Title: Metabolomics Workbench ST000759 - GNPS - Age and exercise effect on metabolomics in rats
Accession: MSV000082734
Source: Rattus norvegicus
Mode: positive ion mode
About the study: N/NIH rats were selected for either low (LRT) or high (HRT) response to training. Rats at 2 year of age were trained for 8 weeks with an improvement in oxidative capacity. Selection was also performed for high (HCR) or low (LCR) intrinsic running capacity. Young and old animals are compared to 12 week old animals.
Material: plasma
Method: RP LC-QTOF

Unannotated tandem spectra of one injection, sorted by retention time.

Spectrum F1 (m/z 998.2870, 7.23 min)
207.0326 9
221.0849 13
223.0634 17
267.0000 29
281.0516 78
295.1029 7
297.0832 16
341.0182 83
355.0697 235
371.1022 254
415.0361 15
429.0892 201
445.1198 170
503.1078 104
519.1373 40
577.1306 5
593.1557 8
651.1436 5
725.1648 10
741.1937 9
947.2234 8
963.2492 161
998.2864 999

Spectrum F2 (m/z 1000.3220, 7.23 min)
221.0834 55
223.0657 80
266.9991 100
281.0519 283
282.0513 93
283.0489 84
297.0834 63
341.0186 278
342.0188 105
343.0154 127
355.0706 745
356.0710 334
357.0690 395
371.1022 814
372.1034 358
373.1010 391
429.0896 513
430.0877 309
431.0872 400
445.1203 405
446.1190 258
447.1182 339
503.1069 206
504.1107 146
505.1068 235
519.1373 70
521.1388 78
965.2489 999

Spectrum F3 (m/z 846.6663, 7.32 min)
184.0739 212
788.6147 999

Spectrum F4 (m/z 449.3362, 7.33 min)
59.0637 999

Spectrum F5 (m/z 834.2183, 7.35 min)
184.0732 20
207.0322 19
223.0629 45
266.9977 58
281.0503 97
297.0813 33
341.0168 93
355.0697 356
371.1013 386
429.0867 150
445.1198 154
447.0966 28
503.1010 11
650.5843 29
651.5837 17
774.5762 31
775.5090 12
775.5764 20
834.2168 999

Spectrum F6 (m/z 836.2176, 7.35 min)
184.0735 36
207.0329 9
223.0647 27
267.0009 27
268.0041 9
268.9965 13
281.0548 44
282.0497 19
283.0500 21
297.0802 17
341.0165 33
342.0178 15
343.0151 25
355.0685 156
356.0685 68
357.0692 112
371.1011 153
372.1033 78
373.0993 114
429.0901 38
430.0911 22
431.0876 46
445.1210 49
446.1216 38
447.1165 70
449.0912 10
776.5743 10
836.2160 999

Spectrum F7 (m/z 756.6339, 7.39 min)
184.0738 348
236.2381 256
363.2888 58
364.2916 129
365.3006 66
392.2915 29
393.2939 62
394.2960 26
483.3675 32
497.3860 24
551.5037 95
558.5534 136
560.5734 33
573.4838 26
576.5679 442
594.5693 40
613.5640 33
614.5643 41
615.5628 723
697.5096 27
721.5968 29
738.6194 999
754.1789 38

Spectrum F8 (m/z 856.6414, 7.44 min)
184.0732 110
673.5125 10
796.6397 31
797.5093 14
797.6340 7
798.6315 195
853.9107 5
856.6417 999

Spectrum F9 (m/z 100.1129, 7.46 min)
53.0418 26
55.0580 999
58.0670 23
83.0879 765
100.1142 939

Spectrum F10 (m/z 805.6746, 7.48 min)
184.0733 170
185.0783 6
413.2698 17
414.2716 19
415.2747 12
622.4832 16
622.6104 14
664.5684 8
746.4773 17
746.6047 25
747.6074 16
773.6561 5
774.6436 7
776.0935 6
795.6315 12
805.6714 999

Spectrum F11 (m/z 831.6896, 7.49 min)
184.0735 243
773.6496 208
813.6837 6
831.6905 999

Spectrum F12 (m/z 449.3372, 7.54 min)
59.0627 593
162.9443 28
222.0200 16
262.2426 14
410.3102 21
419.3100 272
449.3384 999

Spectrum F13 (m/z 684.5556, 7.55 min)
135.1171 20
147.1145 23
157.1018 32
269.2291 26
293.2249 57
311.2348 105
338.2202 22
339.2897 698
361.2681 30
363.2888 26
367.2590 18
385.2682 74
439.3358 20
497.2560 26
611.3990 17
649.5161 774
667.4602 34
667.5314 370
684.5546 999

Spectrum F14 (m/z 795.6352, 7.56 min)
132.1399 5
184.0728 17
612.5676 104
736.5576 212
795.6291 999

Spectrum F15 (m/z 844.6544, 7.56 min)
184.0732 112
639.5676 26
661.5502 58
682.6242 27
785.5430 445
786.5956 999

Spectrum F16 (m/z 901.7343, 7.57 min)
184.0714 121
788.6055 37
800.6648 70
813.6190 29
814.6248 999

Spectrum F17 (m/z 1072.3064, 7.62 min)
147.0657 9
207.0317 12
221.0844 28
223.0638 24
266.9995 43
281.0516 120
295.1041 13
297.0830 29
341.0178 119
355.0699 343
369.1206 8
371.1013 352
415.0370 27
429.0883 263
445.1197 285
503.1070 149
519.1382 60
577.1266 42
593.1553 15
667.1732 10
741.1970 8
799.1768 16
815.2069 20
1021.2321 26
1037.2681 295
1068.8784 10
1072.3021 999

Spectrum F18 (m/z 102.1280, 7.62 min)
57.0749 10
58.0678 24
60.0481 496
60.0849 367
74.0993 18
102.1296 999

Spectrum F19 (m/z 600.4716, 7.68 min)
89.0609 43
133.0829 43
133.0992 10
177.1114 23
326.2787 21
327.1991 16
383.3155 160
411.3343 23
411.3526 47
415.2567 294
415.2888 18
439.3728 101
565.4813 21
565.5149 48
583.4676 56
600.4677 999

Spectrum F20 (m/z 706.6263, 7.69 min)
88.0801 47
88.1146 280
184.0644 69
184.0761 446
314.2723 90
565.5571 999
706.6236 518

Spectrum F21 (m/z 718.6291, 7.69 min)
100.1132 999
184.0720 797
185.0778 356
319.2145 467
320.2018 267
478.3310 245
658.4737 624
700.5225 297

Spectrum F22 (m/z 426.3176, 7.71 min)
86.1006 27
100.1145 8
118.9207 15
134.0901 6
136.9342 22
162.9469 142
184.0723 6
222.0197 75
240.0310 21
264.2661 100
264.2827 22
374.3802 21
404.3131 41
404.3344 17
409.3234 22
417.3181 212
417.3522 11
426.3196 999

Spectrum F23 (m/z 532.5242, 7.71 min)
55.0233 22
89.0070 28
89.0608 84
115.0237 54
133.0854 38
143.0175 200
151.0976 376
161.0233 21
177.1085 20
315.1817 59
329.2172 254
333.2988 45
403.2216 66
515.3376 42
515.3606 86
515.4097 673
515.4990 42
532.5304 999

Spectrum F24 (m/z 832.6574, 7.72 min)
184.0745 87
264.2632 11
517.8539 16
612.6026 37
630.6153 48
649.5271 24
652.6231 30
670.6296 38
670.6534 19
691.6044 16
773.5160 53
774.6359 391
792.5567 14
803.1262 35
829.9976 10
832.6567 999

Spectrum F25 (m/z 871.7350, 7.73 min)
184.0737 160
813.6827 999
871.7350 160

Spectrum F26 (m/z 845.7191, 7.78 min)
184.0735 194
758.5701 25
787.5966 42
787.6675 999
845.7167 171

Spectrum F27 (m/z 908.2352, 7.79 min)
207.0320 10
223.0637 23
266.9994 39
281.0517 90
297.0830 28
299.0622 7
341.0184 95
355.0701 266
371.1018 294
415.0379 12
429.0894 139
445.1203 212
447.0996 7
503.1075 30
519.1385 39
521.1183 12
908.2372 999

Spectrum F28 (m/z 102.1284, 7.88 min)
57.0746 14
58.0685 32
60.0481 622
60.0845 338
74.0994 21
102.1293 999

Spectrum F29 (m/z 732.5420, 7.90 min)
88.1152 6
133.0850 27
177.1158 11
184.0730 133
185.0778 11
353.2121 6
369.3124 6
369.3440 14
547.3338 120
591.5598 38
591.5831 12
732.5486 999

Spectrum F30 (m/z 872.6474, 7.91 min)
184.0738 37
185.0755 5
667.6000 15
689.5833 55
813.5714 220
813.6808 12
814.6820 242
869.8533 5
872.6473 999

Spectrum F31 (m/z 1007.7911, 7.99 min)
413.2653 642
617.5110 999
1007.7864 604

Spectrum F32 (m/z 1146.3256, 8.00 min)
207.0331 8
221.0846 21
223.0648 11
266.9996 25
281.0515 74
295.1025 12
297.0834 17
341.0186 75
355.0704 222
369.1220 8
371.1018 232
415.0377 16
429.0890 211
445.1203 184
503.1080 84
519.1392 41
577.1259 24
593.1571 8
651.1403 16
667.1787 5
741.1929 11
815.2139 6
873.1984 10
889.2310 12
1095.2571 23
1111.2872 248
1146.3210 999

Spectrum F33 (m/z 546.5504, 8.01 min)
89.0609 135
133.0856 200
151.0969 999
291.2280 82
333.3059 262
347.3104 149
529.3754 440
529.4459 110

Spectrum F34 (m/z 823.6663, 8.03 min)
640.5987 117
764.5905 241
823.6625 999

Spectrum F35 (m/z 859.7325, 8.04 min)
184.0727 191
776.5275 21
801.6830 999
859.7283 329

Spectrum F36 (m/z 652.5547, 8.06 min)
262.1118 18
263.2402 22
264.2648 18
265.2661 18
283.2737 18
304.2905 19
355.2838 328
355.3351 26
379.2868 154
381.2971 46
383.3233 43
407.3206 35
409.3268 46
411.3403 17
413.2670 17
435.3450 57
519.4446 31
519.4688 19
547.4686 182
575.5125 20
616.6023 70
617.5297 57
617.5482 162
634.6126 178
635.3575 27
635.5425 27
643.5359 41
652.5477 999

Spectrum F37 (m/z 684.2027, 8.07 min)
73.0487 8
147.0660 17
207.0322 36
221.0840 63
266.9982 32
281.0512 42
295.1037 15
324.9866 11
341.0181 234
355.0698 136
400.9832 27
429.0880 328
445.1181 7
475.0033 9
489.0549 13
684.2004 999

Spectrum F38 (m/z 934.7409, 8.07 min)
184.0731 86
823.6666 46
849.6711 31
876.6798 999
881.7540 23

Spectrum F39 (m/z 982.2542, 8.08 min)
207.0301 9
223.0603 17
266.9998 15
281.0511 40
297.0862 17
341.0070 13
341.0212 27
355.0714 139
371.1025 155
415.0408 11
429.0867 68
445.1168 110
503.0973 10
503.1237 6
519.1506 27
595.1284 10
921.6426 10
982.2552 999

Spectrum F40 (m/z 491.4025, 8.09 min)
55.0628 25
83.0880 80
100.1136 999
101.0687 34
101.1146 360
149.0226 66
391.2880 47
435.2397 43
449.2325 58

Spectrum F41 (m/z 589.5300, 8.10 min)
59.0635 259
589.5294 999

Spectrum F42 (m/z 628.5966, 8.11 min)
82.0660 5
88.1118 8
238.1488 19
250.2462 14
252.2713 10
262.2548 182
264.2699 120
280.2598 31
282.2773 46
327.2878 23
328.2854 26
329.2914 31
329.3025 20
340.2930 29
341.2994 19
383.3075 24
411.3489 172
413.2501 9
415.2645 12
439.3778 96
467.4042 19
593.5164 15
593.5307 22
593.5472 121
598.5805 15
610.5966 93
611.4759 30
628.5960 999

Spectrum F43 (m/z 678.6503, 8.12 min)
59.0626 91
133.1033 35
261.2206 55
263.2390 62
265.2569 35
369.3459 33
370.3448 75
379.2840 598
381.3042 567
383.3146 223
407.3169 116
461.3513 73
461.3777 42
489.3969 82
517.4141 72
517.4276 87
519.4387 40
561.5714 31
573.4504 31
573.4988 140
579.5818 84
580.5429 345
601.5034 84
601.5253 201
643.5179 44
661.4534 158
661.5411 195
678.6459 999

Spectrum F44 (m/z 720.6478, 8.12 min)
59.0642 6
83.0876 21
100.1136 233
135.1226 9
184.0755 23
262.2537 6
313.1441 19
319.1944 14
321.2047 17
322.2096 11
335.2233 7
351.2155 13
352.2064 5
352.2183 5
369.3546 82
370.3589 6
391.2988 8
579.4957 7
579.5377 192
602.5900 25
603.5933 40
660.4977 44
685.5379 8
703.5734 33
718.3642 8
720.6465 999

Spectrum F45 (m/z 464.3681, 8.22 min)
74.0987 999
74.1083 211
88.1151 285
222.0218 43
223.0644 194
341.0143 107
343.0195 160
434.3469 241
447.1004 519
447.1263 122
447.3904 61
464.3693 311

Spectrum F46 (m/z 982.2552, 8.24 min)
223.0638 12
267.0008 23
281.0518 49
297.0830 20
341.0189 58
355.0714 183
371.1024 205
415.0360 7
429.0897 94
445.1219 142
503.1090 21
519.1398 32
593.1549 6
595.1382 6
982.2579 999

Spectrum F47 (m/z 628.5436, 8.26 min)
127.1119 12
155.1426 10
183.1718 15
211.2060 15
313.2731 20
355.2849 192
383.3140 388
411.3482 484
439.3783 236
467.4076 317
495.4425 64
523.4741 20
551.5144 11
593.5425 157
628.5513 999

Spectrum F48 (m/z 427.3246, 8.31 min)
86.0985 9
88.1139 9
93.0766 7
100.1140 8
101.1078 7
101.1150 21
118.9193 27
154.9360 6
162.9456 128
184.0750 7
185.1166 57
196.9611 10
222.0232 77
264.2694 90
295.2026 7
308.2142 29
323.0252 18
324.3161 18
340.1859 18
340.2054 14
344.9848 18
376.3992 14
406.3480 41
418.3236 262
427.3279 999

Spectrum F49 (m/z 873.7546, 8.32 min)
184.0733 153
786.6020 108
814.5797 31
815.6976 999
873.7437 200

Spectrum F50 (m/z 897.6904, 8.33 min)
184.0716 23
654.6176 62
778.6074 188
780.6189 35
810.6011 194
837.6802 999
838.6017 20
839.6635 33
839.6866 52
845.6634 36

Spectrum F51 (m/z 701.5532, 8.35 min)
184.0714 17
311.2212 7
333.1865 11
333.2051 72
369.3411 8
369.3568 18
603.5300 30
619.5264 114
701.5495 999
